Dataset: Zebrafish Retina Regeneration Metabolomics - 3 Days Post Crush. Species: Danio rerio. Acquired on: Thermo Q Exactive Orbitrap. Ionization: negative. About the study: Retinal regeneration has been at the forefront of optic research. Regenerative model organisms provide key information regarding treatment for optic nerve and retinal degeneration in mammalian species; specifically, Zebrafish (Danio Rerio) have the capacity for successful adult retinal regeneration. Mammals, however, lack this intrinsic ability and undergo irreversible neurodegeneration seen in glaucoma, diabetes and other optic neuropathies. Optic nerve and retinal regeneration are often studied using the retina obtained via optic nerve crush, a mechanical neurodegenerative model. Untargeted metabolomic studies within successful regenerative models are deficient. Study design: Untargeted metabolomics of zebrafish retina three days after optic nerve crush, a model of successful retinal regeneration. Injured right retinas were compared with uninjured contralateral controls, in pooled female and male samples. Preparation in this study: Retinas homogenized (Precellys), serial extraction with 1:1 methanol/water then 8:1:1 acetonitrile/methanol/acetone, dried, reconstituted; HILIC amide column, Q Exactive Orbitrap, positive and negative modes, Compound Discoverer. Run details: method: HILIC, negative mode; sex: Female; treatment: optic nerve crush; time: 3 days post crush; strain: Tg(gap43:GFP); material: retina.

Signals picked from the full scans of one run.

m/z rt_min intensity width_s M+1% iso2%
121.943 7.39 3.1e4 14 - -
236.918 7.39 3.0e4 17 - -
171.006 7.41 1.3e5 29 - -
429.839 7.41 6.2e4 147 - -
213.150 7.41 4.0e4 42 - -
252.979 7.43 3.3e4 15 - -
135.056 7.43 2.5e4 19 - -
172.953 7.44 5.4e4 17 - -
237.978 7.44 3.3e4 19 - -
127.049 7.44 2.9e4 9 - -
160.892 7.46 3.4e4 64 - -
130.095 7.48 3.6e4 17 - -
199.097 7.48 3.1e4 25 - -
654.810 7.50 3.2e4 9 - -
473.284 7.50 3.1e4 45 - -
153.030 7.50 3.0e4 12 - -
172.961 7.51 5.2e4 13 - -
232.920 7.51 4.8e4 80 - -
310.912 7.51 3.7e4 54 - -
204.059 7.51 3.2e4 38 - -
221.182 7.51 2.9e4 21 - -
467.142 7.51 2.6e4 7 - -
287.912 7.55 1.8e5 184 - -
346.879 7.55 1.4e5 144 - -
332.851 7.55 4.1e4 46 - -
194.900 7.55 2.2e4 8 - -
310.957 7.57 2.3e5 176 - -
362.052 7.57 8.4e4 19 - -
442.868 7.57 5.4e4 106 - -
183.934 7.57 5.2e4 18 - -
312.850 7.57 5.1e4 9 - -
450.844 7.57 4.8e4 118 - -
144.074 7.57 2.3e4 12 - -
98.955 7.58 2.4e5 4 - -
270.926 7.58 2.2e5 4 - -
273.892 7.58 2.0e5 233 - -
252.925 7.58 1.9e5 22 - -
238.901 7.58 1.5e5 6 - -
214.859 7.58 1.4e5 41 - -
211.931 7.58 1.1e5 52 - -
282.949 7.58 1.1e5 7 - -
76.969 7.58 9.8e4 192 - -
235.921 7.58 8.7e4 137 - -
132.953 7.58 8.5e4 16 - -
255.881 7.58 7.9e4 45 - -
234.914 7.58 7.6e4 28 - -
351.869 7.58 7.4e4 121 - -
213.899 7.58 7.3e4 4 - -
212.901 7.58 7.1e4 4 - -
318.849 7.58 6.6e4 7 - -
218.852 7.58 6.5e4 26 - -
295.902 7.58 5.9e4 4 - -
333.859 7.58 4.7e4 233 - -
316.848 7.58 4.5e4 15 - -
274.892 7.58 4.4e4 29 - -
330.902 7.58 4.3e4 32 - -
110.984 7.58 4.2e4 6 - -
352.875 7.58 3.8e4 4 - -
315.849 7.58 3.7e4 9 - -
145.013 7.58 3.6e4 38 - -
159.893 7.58 3.1e4 16 - -
367.887 7.58 2.7e4 9 - -
196.910 7.60 1.2e5 226 - -
212.929 7.60 8.9e4 109 - -
274.888 7.60 5.9e4 165 - -
429.846 7.60 3.1e4 10 - -
309.103 7.60 2.7e4 8 - -
158.090 7.60 2.5e4 8 - -
293.946 7.62 2.0e5 160 - -
175.946 7.62 4.8e4 37 - -
278.931 7.65 3.8e4 138 - -
69.008 7.65 3.4e4 30 - -
146.035 7.65 3.4e4 27 - -
177.903 7.65 2.9e4 9 - -
172.961 7.69 4.8e4 18 - -
232.930 7.69 4.4e4 10 - -
550.770 7.69 3.1e4 10 - -
351.861 7.71 1.7e5 205 - -
136.862 7.72 3.8e4 67 - -
173.004 7.72 3.1e4 31 - -
392.852 7.72 3.0e4 5 - -
247.171 7.72 3.0e4 10 - -
398.983 7.72 2.9e4 7 - -
211.170 7.72 2.5e4 9 - -
295.912 7.74 7.2e4 80 - -
237.978 7.74 3.4e4 9 - -
153.030 7.74 3.3e4 25 - -
179.997 7.74 2.8e4 26 - -
229.930 7.74 2.4e4 7 - -
174.962 7.76 1.3e5 213 - -
334.874 7.76 9.2e4 49 - -
216.928 7.76 6.4e4 59 - -
260.976 7.76 5.1e4 31 - -
412.851 7.76 4.8e4 52 - -
312.892 7.76 3.6e4 21 - -
424.857 7.76 2.7e4 8 - -
156.894 7.76 2.7e4 28 - -
233.983 7.77 3.6e4 81 - -
105.045 7.77 3.4e4 58 - -
125.023 7.77 3.2e4 34 - -
